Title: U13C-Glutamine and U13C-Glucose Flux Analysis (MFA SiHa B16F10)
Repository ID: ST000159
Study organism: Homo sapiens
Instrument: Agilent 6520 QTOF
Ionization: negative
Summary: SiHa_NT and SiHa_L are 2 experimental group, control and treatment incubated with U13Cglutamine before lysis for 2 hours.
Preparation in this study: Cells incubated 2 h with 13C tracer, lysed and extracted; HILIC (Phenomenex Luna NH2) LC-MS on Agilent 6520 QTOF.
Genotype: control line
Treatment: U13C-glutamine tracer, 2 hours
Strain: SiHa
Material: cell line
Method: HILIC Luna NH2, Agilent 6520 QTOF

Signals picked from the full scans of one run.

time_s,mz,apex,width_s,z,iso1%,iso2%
912,318.141,1.3e3,13,-,-,-
912,431.228,1.3e3,20,-,-,-
913,410.051,3.2e3,21,1,24,-
913,695.076,2.4e3,16,-,-,-
913,197.056,2.4e3,24,-,-,-
913,658.127,2.0e3,19,1,62,-
913,185.059,1.4e3,15,-,-,-
914,274.088,2.9e3,22,-,-,-
914,333.076,2.5e3,29,-,-,-
914,444.021,1.9e3,21,-,-,-
914,238.080,1.6e3,21,-,-,-
914,181.061,1.5e3,26,-,-,-
914,282.096,1.1e3,15,-,-,-
914,711.052,1.0e3,23,-,-,-
914,285.047,1.0e3,10,-,-,-
915,255.233,1.5e3,46,-,-,-
915,351.045,1.4e3,29,-,-,-
915,143.106,1.3e3,31,-,-,-
916,367.023,1.2e3,10,-,-,-
917,474.031,1.4e3,23,-,-,-
918,145.094,1.3e3,7,-,-,-
920,381.989,1.7e3,33,-,-,-
920,193.058,1.6e3,22,-,-,-
920,449.290,1.0e3,10,-,-,-
921,682.114,1.6e3,16,-,-,-
921,663.156,1.1e3,17,-,-,-
921,672.132,1.0e3,16,-,-,-
922,271.098,1.9e3,75,-,-,-
922,265.147,1.5e3,43,-,-,-
922,387.998,1.4e3,19,-,-,-
923,199.969,1.9e3,17,-,-,-
923,361.185,1.2e3,20,-,-,-
924,337.899,1.7e3,36,-,-,-
924,431.020,1.5e3,18,-,-,-
924,145.097,1.3e3,25,-,-,-
924,379.145,1.2e3,14,-,-,-
925,259.123,1.7e3,19,-,-,-
925,289.072,1.6e3,10,-,-,-
926,682.966,1.3e3,16,1,53,-
927,391.005,3.1e3,18,-,-,-
927,436.971,1.6e3,30,1,34,24
927,475.300,1.1e3,25,-,-,-
928,122.969,1.4e3,18,-,-,-
929,337.900,2.0e3,21,-,-,-
929,345.039,1.7e3,14,-,-,-
930,312.097,1.3e3,12,-,-,-
931,177.038,2.6e3,7,-,-,-
931,137.937,1.4e3,32,-,-,-
931,265.080,1.2e3,16,-,-,-
931,325.166,1.1e3,20,-,-,-
931,361.192,1.1e3,27,-,-,-
932,245.115,3.3e3,6,-,-,-
932,208.936,2.8e3,26,-,-,-
932,195.037,2.3e3,36,-,-,-
932,265.076,1.7e3,9,-,-,-
932,288.910,1.6e3,21,-,-,-
932,186.974,1.5e3,34,-,-,-
932,217.090,1.5e3,5,-,-,-
932,208.076,1.5e3,5,-,-,-
933,253.023,1.8e3,18,-,-,-
933,264.009,1.6e3,15,-,-,-
933,416.268,1.6e3,63,-,-,-
933,272.882,1.1e3,24,-,-,-
933,364.888,1.0e3,19,-,-,-
934,274.881,1.6e3,21,-,-,-
934,447.274,1.5e3,20,-,-,-
934,461.290,1.2e3,66,-,-,-
934,210.090,1.2e3,7,-,-,-
935,370.869,1.5e3,57,1,29,-
935,261.126,1.3e3,21,-,-,-
935,260.095,1.2e3,14,-,-,-
936,217.095,1.7e3,11,-,-,-
936,257.925,1.3e3,58,-,-,-
936,475.296,1.2e3,9,-,-,-
936,188.938,1.2e3,20,-,-,-
936,232.064,1.1e3,7,-,-,-
936,318.143,1.1e3,7,-,-,-
936,224.021,1.1e3,9,-,-,-
937,275.105,2.0e3,24,-,-,-
937,705.992,1.7e3,110,-,-,-
937,302.101,1.5e3,11,-,-,-
937,338.898,1.3e3,27,-,-,-
937,196.904,1.3e3,7,-,-,-
937,473.286,1.2e3,29,-,-,-
938,357.098,1.6e3,9,-,-,-
938,208.074,1.5e3,13,-,-,-
938,235.110,1.1e3,31,-,-,-
939,214.914,1.7e3,22,-,-,-
940,132.937,3.0e3,30,-,-,-
940,271.100,1.7e3,15,-,-,-
940,144.067,1.7e3,12,-,-,-
940,352.858,1.5e3,67,-,-,-
940,218.072,1.3e3,12,-,-,-
941,233.070,2.7e3,7,-,-,-
941,88.042,2.5e3,9,-,-,-
941,156.031,2.2e3,14,-,-,-
941,193.068,2.1e3,13,-,-,-
941,192.070,1.8e3,12,-,-,-
941,335.902,1.7e3,55,-,-,-
941,405.155,1.4e3,10,-,-,-
941,318.148,1.3e3,7,-,-,-
941,294.893,1.3e3,8,-,-,-
941,170.047,1.0e3,12,-,-,-
942,177.045,3.2e3,11,-,-,-
942,396.865,3.0e3,41,-,-,-
942,261.076,1.8e3,13,-,-,-
942,254.959,1.8e3,37,-,-,-
942,405.161,1.4e3,79,-,-,-
942,145.062,1.2e3,17,-,-,-
943,114.021,2.8e3,9,-,-,-
943,112.042,1.5e3,12,-,-,-
943,198.957,1.3e3,23,-,-,-
943,157.124,1.2e3,15,-,-,-
943,132.032,1.2e3,17,-,-,-
943,227.202,1.0e3,38,-,-,-
944,176.932,2.0e3,7,-,-,-
944,187.098,1.9e3,13,-,-,-
944,350.046,1.8e3,12,-,-,-
944,147.032,1.6e3,6,-,-,-
944,96.972,1.6e3,7,-,-,-
944,433.294,1.4e3,12,-,-,-
945,212.915,1.2e3,8,-,-,-
946,285.102,1.8e3,8,-,-,-
946,247.988,1.3e3,9,-,-,-
947,134.979,2.0e3,22,-,-,-
947,309.091,1.3e3,7,-,-,-
947,289.070,1.0e3,14,-,-,-
948,176.937,2.5e3,16,-,-,-
948,288.009,1.2e3,6,-,-,-
948,285.054,1.1e3,11,-,-,-
949,254.966,1.8e3,9,-,-,-
949,289.066,1.1e3,20,-,-,-
950,147.037,2.0e3,16,-,-,-
950,143.052,1.2e3,19,-,-,-
951,78.966,2.0e3,12,-,-,-
951,212.919,1.4e3,15,-,-,-
951,275.113,1.3e3,24,-,-,-
951,247.994,1.3e3,9,-,-,-
952,121.039,2.9e3,17,-,-,-
952,96.977,2.0e3,12,-,-,-
952,98.959,1.8e3,24,-,-,-
952,270.938,1.4e3,16,-,-,-
952,227.209,1.1e3,22,-,-,-
952,73.031,1.1e3,18,-,-,-
953,156.956,3.1e3,15,-,-,-
953,253.029,1.5e3,18,-,-,-
953,433.300,1.5e3,12,-,-,-
953,473.293,1.3e3,26,-,-,-
953,120.988,1.2e3,11,-,-,-
953,188.909,1.1e3,12,-,-,-
954,74.031,3.1e3,20,-,-,-
954,186.981,1.5e3,24,-,-,-
954,366.018,1.2e3,12,-,-,-
954,73.035,1.0e3,13,-,-,-
955,208.079,1.4e3,15,-,-,-
955,157.131,1.2e3,21,-,-,-
955,318.156,1.1e3,9,-,-,-
956,449.295,1.4e3,17,1,35,-
956,279.044,1.4e3,7,-,-,-
956,94.988,1.4e3,17,-,-,-
956,352.870,1.4e3,15,-,-,-
957,270.887,2.9e3,28,1,18,32
957,138.997,2.2e3,13,-,-,-
957,283.270,1.2e3,30,-,-,-
958,193.060,1.5e3,26,-,-,-
959,118.022,3.1e3,19,-,-,-
959,271.106,1.8e3,18,-,-,-
959,116.014,1.8e3,23,-,-,-
959,667.018,1.7e3,21,1,63,-
959,647.039,1.5e3,12,-,-,-
959,275.028,1.3e3,12,-,-,-
959,204.922,1.2e3,19,-,-,-
960,564.079,2.7e3,15,-,-,-
960,255.241,1.5e3,22,-,-,-
960,313.979,1.3e3,8,-,-,-
960,233.055,1.3e3,4,-,-,-
960,687.997,1.2e3,22,1,41,-
960,536.075,1.0e3,14,-,-,-
961,271.101,1.7e3,14,-,-,-
961,647.033,1.6e3,10,-,-,-
961,651.055,1.2e3,7,-,-,-
961,242.009,1.0e3,16,-,-,-
962,138.948,2.5e3,24,-,-,-
962,111.028,1.6e3,13,-,-,-
962,607.384,1.2e3,35,1,44,-
963,630.064,2.4e3,20,1,33,-
963,393.519,1.3e3,12,-,-,-
963,432.272,1.3e3,26,-,-,-
963,204.918,1.2e3,7,-,-,-
964,636.051,2.0e3,14,-,-,-
964,177.045,1.7e3,15,-,-,-
964,607.375,1.1e3,18,1,49,-
964,120.043,1.1e3,26,-,-,-
965,681.988,2.8e3,22,-,-,-
965,323.036,1.8e3,16,-,-,-
965,453.026,1.5e3,19,-,-,-
965,318.150,1.2e3,17,-,-,-
965,607.546,1.1e3,15,-,-,-
965,259.930,1.0e3,13,-,-,-
966,568.060,2.8e3,21,1,18,-
966,198.962,2.5e3,27,-,-,-
966,447.069,2.5e3,7,-,-,-
966,784.151,2.0e3,23,1,39,-
966,710.048,1.6e3,21,1,31,-
966,305.055,1.5e3,15,-,-,-
966,293.899,1.5e3,25,-,-,-
966,495.053,1.3e3,10,-,-,-
966,122.976,1.2e3,13,-,-,-
966,615.532,1.1e3,12,-,-,-
966,282.527,1.1e3,11,-,-,-
966,152.938,1.0e3,11,-,-,-
967,392.948,1.2e3,9,-,-,-
968,138.986,2.7e3,9,-,-,-
968,313.975,1.9e3,13,-,-,-
968,294.898,1.6e3,24,-,-,-
968,353.065,1.5e3,11,-,-,-
969,317.983,2.4e3,12,-,-,-
969,243.031,2.4e3,15,-,-,-
969,624.988,2.3e3,20,1,24,-
969,338.905,2.0e3,13,-,-,-
969,255.237,1.5e3,9,-,-,-
969,257.932,1.2e3,28,-,-,-
969,312.998,1.2e3,10,-,-,-
969,414.880,1.1e3,15,-,-,-
969,430.097,1.1e3,17,-,-,-
970,463.039,2.8e3,20,1,22,-
970,335.906,2.8e3,15,-,-,-
970,337.904,2.4e3,28,-,-,-
970,664.118,1.7e3,20,-,-,-
970,384.981,1.7e3,8,-,-,-
970,535.037,1.4e3,19,-,-,-
970,395.873,1.3e3,10,-,-,-
970,241.148,1.2e3,8,-,-,-
970,122.972,1.1e3,5,-,-,-
971,447.064,3.2e3,12,-,-,-
971,440.876,2.0e3,33,-,-,-
971,311.099,1.9e3,7,-,-,-
971,229.016,1.5e3,12,-,-,-
971,233.051,1.5e3,10,-,-,-
971,146.043,1.3e3,15,-,-,-
971,211.081,1.3e3,27,-,-,-
971,248.875,1.1e3,18,-,-,-
971,640.959,1.1e3,18,-,-,-
972,344.033,2.9e3,39,-,-,-
972,273.039,2.5e3,19,-,-,-
972,529.048,2.3e3,19,1,17,-
972,261.038,2.0e3,10,-,-,-
972,171.070,1.6e3,18,-,-,-
972,300.046,1.5e3,11,-,-,-
972,282.523,1.3e3,11,-,-,-
972,157.126,1.3e3,8,-,-,-
972,684.039,1.2e3,22,-,-,-
973,285.103,1.7e3,11,-,-,-
973,518.857,1.3e3,22,-,-,-
973,468.132,1.2e3,17,-,-,-
974,293.894,2.5e3,20,-,-,-
974,231.032,1.8e3,15,-,-,-
974,523.047,1.7e3,15,1,31,-
974,356.991,1.7e3,8,-,-,-
974,265.147,1.6e3,59,-,-,-
974,330.992,1.0e3,19,-,-,-
975,118.945,3.3e3,16,-,-,-
975,330.885,2.7e3,19,-,-,-
975,254.906,2.7e3,13,-,-,-
975,308.882,2.4e3,17,-,-,-
975,193.053,1.8e3,18,-,-,-
975,138.981,1.7e3,15,-,-,-
975,216.917,1.3e3,12,-,-,-
975,220.891,1.1e3,12,-,-,-
976,96.966,3.3e3,16,-,-,-
976,270.882,3.2e3,8,-,-,-
976,305.049,1.8e3,11,-,-,-
976,356.995,1.5e3,18,-,-,-
976,414.977,1.4e3,21,1,32,-
976,197.960,1.2e3,9,-,-,-
977,134.919,3.2e3,11,-,-,-
977,285.099,1.7e3,7,-,-,-
977,382.105,1.7e3,14,-,-,-
977,353.050,1.5e3,10,-,-,-
977,291.025,1.1e3,8,-,-,-
977,355.053,1.1e3,8,-,-,-
978,214.919,1.8e3,21,-,-,-
978,444.912,1.7e3,5,-,-,-
978,346.840,1.3e3,17,-,-,-
978,426.887,1.2e3,9,-,-,-
978,318.888,1.1e3,12,-,-,-
979,287.954,3.3e3,13,-,-,-
979,348.906,2.7e3,16,-,-,-
979,271.097,1.9e3,18,-,-,-
980,270.933,2.9e3,37,-,-,-
980,336.998,2.4e3,18,-,-,-
980,326.906,1.6e3,7,-,-,-
980,290.944,1.5e3,7,-,-,-
980,365.931,1.4e3,11,-,-,-
980,322.053,1.1e3,6,-,-,-
981,338.065,3.0e3,16,1,22,-
981,176.933,1.9e3,15,-,-,-
981,326.911,1.5e3,17,-,-,-
981,157.123,1.2e3,31,-,-,-
981,260.026,1.1e3,28,-,-,-
982,414.873,1.3e3,22,-,-,-
982,236.911,1.2e3,15,-,-,-
982,380.904,1.2e3,17,-,-,-
983,150.939,1.7e3,11,-,-,-
983,255.233,1.6e3,82,-,-,-
983,146.037,1.2e3,13,-,-,-
983,322.046,1.2e3,13,-,-,-
983,401.077,1.1e3,16,-,-,-
983,227.203,1.1e3,36,-,-,-
983,273.082,1.0e3,8,-,-,-
984,275.099,2.5e3,17,1,22,-
984,88.990,1.9e3,15,-,-,-
984,285.104,1.6e3,4,-,-,-
984,400.999,1.1e3,8,-,-,-
984,473.289,1.0e3,51,-,-,-
985,338.898,2.4e3,35,-,-,-
985,340.936,1.7e3,5,-,-,-
986,386.033,1.9e3,22,-,-,-
986,424.033,1.4e3,23,-,-,-
986,196.913,1.4e3,14,-,-,-
986,122.026,1.2e3,14,-,-,-
986,236.864,1.2e3,7,-,-,-
986,120.037,1.0e3,9,-,-,-
987,192.955,1.7e3,23,-,-,-
987,145.015,1.3e3,23,-,-,-
987,475.842,1.1e3,31,-,-,-
988,200.986,3.3e3,11,-,-,-
988,233.047,1.7e3,12,-,-,-
988,150.032,1.2e3,29,-,-,-
988,356.041,1.1e3,18,-,-,-
989,150.943,2.2e3,30,-,-,-
989,233.045,1.9e3,10,-,-,-
989,220.889,1.6e3,13,-,-,-
990,283.266,1.2e3,38,-,-,-
991,432.264,1.3e3,54,-,-,-
991,475.307,1.2e3,64,-,-,-
991,152.933,1.1e3,25,-,-,-
991,271.881,1.1e3,45,-,-,-
992,332.862,1.1e3,10,-,-,-
992,345.018,1.0e3,15,-,-,-
993,193.056,1.7e3,24,-,-,-
993,146.032,1.4e3,14,-,-,-
994,236.025,2.7e3,20,-,-,-
994,134.973,2.0e3,58,-,-,-
994,447.277,1.5e3,75,-,-,-
994,312.983,1.5e3,9,-,-,-
994,308.836,1.3e3,7,-,-,-
994,414.865,1.3e3,11,-,-,-
994,459.307,1.2e3,27,-,-,-
994,211.914,1.1e3,8,-,-,-
995,236.022,3.1e3,12,-,-,-
995,141.018,2.6e3,73,-,-,-
995,330.897,1.9e3,7,-,-,-
996,254.957,2.3e3,40,-,-,-
996,239.871,1.8e3,16,-,-,-
996,196.994,1.5e3,36,-,-,-
997,236.869,2.3e3,20,-,-,-
998,234.874,2.7e3,7,-,-,-
998,271.099,1.8e3,10,-,-,-
998,285.098,1.6e3,10,-,-,-
998,198.956,1.3e3,8,-,-,-
998,162.893,1.3e3,15,-,-,-
999,293.892,3.0e3,17,-,-,-
999,204.913,1.8e3,25,-,-,-
999,285.046,1.6e3,22,-,-,-
999,242.872,1.5e3,17,-,-,-
999,325.026,1.1e3,10,-,-,-
1000,174.059,2.5e3,70,-,-,-
1000,188.905,2.2e3,32,-,-,-
1000,233.049,1.7e3,7,-,-,-
1000,316.854,1.6e3,11,-,-,-
1000,405.158,1.3e3,25,-,-,-
1001,237.871,2.5e3,20,-,-,-
1001,318.862,1.8e3,11,-,-,-
1001,601.322,1.5e3,18,-,-,-
1001,311.903,1.5e3,33,-,-,-
1001,587.304,1.4e3,20,1,37,-
1001,449.286,1.3e3,39,-,-,-
1002,214.913,2.7e3,30,-,-,-
1002,238.872,2.6e3,19,-,-,-
1002,271.101,1.7e3,11,-,-,-
1002,364.889,1.6e3,26,-,-,-
1002,259.922,1.5e3,53,-,-,-
1002,308.838,1.4e3,25,-,-,-
1002,461.293,1.2e3,22,-,-,-
1003,588.074,2.2e3,21,-,-,-
1003,196.908,1.8e3,5,-,-,-
1003,289.055,1.3e3,12,-,-,-
1004,285.101,1.5e3,7,-,-,-
1004,192.070,1.5e3,63,-,-,-
1004,233.043,1.4e3,10,-,-,-
1004,380.907,1.1e3,40,-,-,-
1004,448.268,1.0e3,36,-,-,-
1005,604.070,2.2e3,17,1,27,-
1005,247.047,1.5e3,15,-,-,-
1005,573.293,1.1e3,22,-,-,-
1006,288.914,2.0e3,17,-,-,-
1006,98.953,1.9e3,146,-,-,-
1006,192.953,1.7e3,21,-,-,-
1006,257.927,1.5e3,45,-,-,-
